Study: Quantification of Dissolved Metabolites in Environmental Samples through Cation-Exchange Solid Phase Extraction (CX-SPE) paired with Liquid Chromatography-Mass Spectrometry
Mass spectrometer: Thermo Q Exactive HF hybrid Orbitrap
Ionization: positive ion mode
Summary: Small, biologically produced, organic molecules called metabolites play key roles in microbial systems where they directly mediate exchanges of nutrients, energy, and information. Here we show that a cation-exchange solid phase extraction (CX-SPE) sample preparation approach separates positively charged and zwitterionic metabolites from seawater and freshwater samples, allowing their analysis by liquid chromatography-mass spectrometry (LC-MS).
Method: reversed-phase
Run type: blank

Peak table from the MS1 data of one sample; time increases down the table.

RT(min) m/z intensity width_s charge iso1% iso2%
1.34 316.197 1.3e5 5 - - -
1.34 464.921 1.1e5 6 - - -
1.34 239.984 1.1e5 9 - - -
1.35 298.186 5.5e5 3 - - -
1.35 139.988 1.3e5 16 - - -
1.35 124.015 1.3e5 33 - - -
1.35 177.010 1.8e5 3 - - -
1.35 96.961 1.3e5 51 - - -
1.35 168.967 1.1e5 17 - - -
1.35 106.008 1.0e5 4 - - -
1.36 202.029 1.4e5 6 - - -
1.36 136.022 1.1e5 7 - - -
1.36 167.107 1.0e5 3 - - -
1.36 323.927 9.7e4 2 - - -
1.36 115.076 2.2e5 4 - - -
1.36 136.112 1.7e5 3 - - -
1.36 142.098 1.4e5 2 - - -
1.36 325.963 1.3e5 24 - - -
1.36 195.045 1.0e5 10 - - -
1.37 312.012 4.0e5 3 - - -
1.37 242.061 2.1e5 5 - - -
1.37 199.001 1.2e5 9 - - -
1.37 294.448 9.5e4 2 - - -
1.37 201.034 5.4e5 4 - - -
1.37 116.017 2.6e5 2 - - -
1.37 125.071 1.9e5 2 - - -
1.38 222.113 3.1e5 3 - - -
1.38 343.606 1.8e5 13 - - -
1.38 91.055 1.3e5 26 - - -
1.38 532.902 1.2e5 5 - - -
1.38 125.060 1.2e5 3 - - -
1.38 234.049 1.0e5 11 - - -
1.38 191.050 1.9e5 4 - - -
1.38 330.023 1.3e5 3 - - -
1.38 185.050 1.3e5 28 - - -
1.38 152.017 1.2e5 2 - - -
1.38 179.037 1.1e5 28 - - -
1.38 272.998 1.1e5 7 - - -
1.38 230.085 1.0e5 5 - - -
1.39 330.949 9.6e4 2 - - -
1.39 219.045 3.4e5 5 - - -
1.39 156.987 2.0e5 7 - - -
1.39 375.292 1.8e5 2 - - -
1.39 194.508 1.2e5 10 - - -
1.39 157.980 1.1e5 5 - - -
1.39 215.994 1.1e5 5 - - -
1.39 252.974 1.1e5 2 - - -
1.39 153.055 9.7e4 3 - - -
1.40 275.967 2.0e5 13 - - -
1.40 188.564 1.6e5 5 - - -
1.40 231.980 4.7e5 5 - - -
1.40 113.060 2.0e5 8 - - -
1.40 129.053 1.3e5 9 - - -
1.40 174.993 9.8e4 2 - - -
1.41 222.528 3.1e5 6 - - -
1.41 123.023 1.7e5 13 - - -
1.41 186.034 1.3e5 15 - - -
1.41 99.014 1.1e5 2 - - -
1.41 247.944 3.6e5 135 - - -
1.41 297.012 1.5e5 9 - - -
1.41 185.490 1.4e5 11 - - -
1.41 94.046 1.0e5 6 - - -
1.41 272.956 9.4e4 1 - - -
1.42 249.334 1.9e5 20 - - -
1.42 239.951 1.3e5 2 - - -
1.42 324.924 1.1e5 5 - - -
1.42 507.327 9.8e4 3 - - -
1.42 191.013 9.6e4 8 - - -
1.42 247.040 2.3e5 3 - - -
1.42 207.045 1.5e5 5 - - -
1.42 91.028 1.2e5 3 - - -
1.42 261.055 1.2e5 2 - - -
1.42 209.008 1.1e5 9 - - -
1.42 172.977 1.1e5 6 - - -
1.42 157.086 1.0e5 3 - - -
1.42 126.998 9.9e4 26 - - -
1.43 217.029 4.0e5 3 - - -
1.43 258.056 1.3e5 4 - - -
1.43 314.447 1.3e5 8 - - -
1.43 167.999 9.7e4 3 - - -
1.43 157.488 1.6e5 22 - - -
1.43 269.657 1.5e5 8 - - -
1.43 331.599 1.2e5 6 - - -
1.43 120.366 1.2e5 17 - - -
1.43 355.947 1.2e5 3 - - -
1.43 193.978 1.1e5 8 - - -
1.43 96.045 1.0e5 2 - - -
1.43 199.001 1.0e5 3 - - -
1.44 229.029 1.2e5 3 - - -
1.44 168.102 1.1e5 4 - - -
1.44 257.934 1.0e5 10 - - -
1.44 235.040 1.6e5 4 - - -
1.44 106.008 9.9e4 3 - - -
1.45 258.938 1.1e5 3 - - -
1.45 140.144 2.4e5 2 - - -
1.45 326.457 1.1e5 4 - - -
1.45 109.102 1.0e5 2 - - -
1.46 576.889 1.8e5 8 - - -
1.46 164.067 9.6e4 2 - - -
1.46 185.490 1.5e5 2 - - -
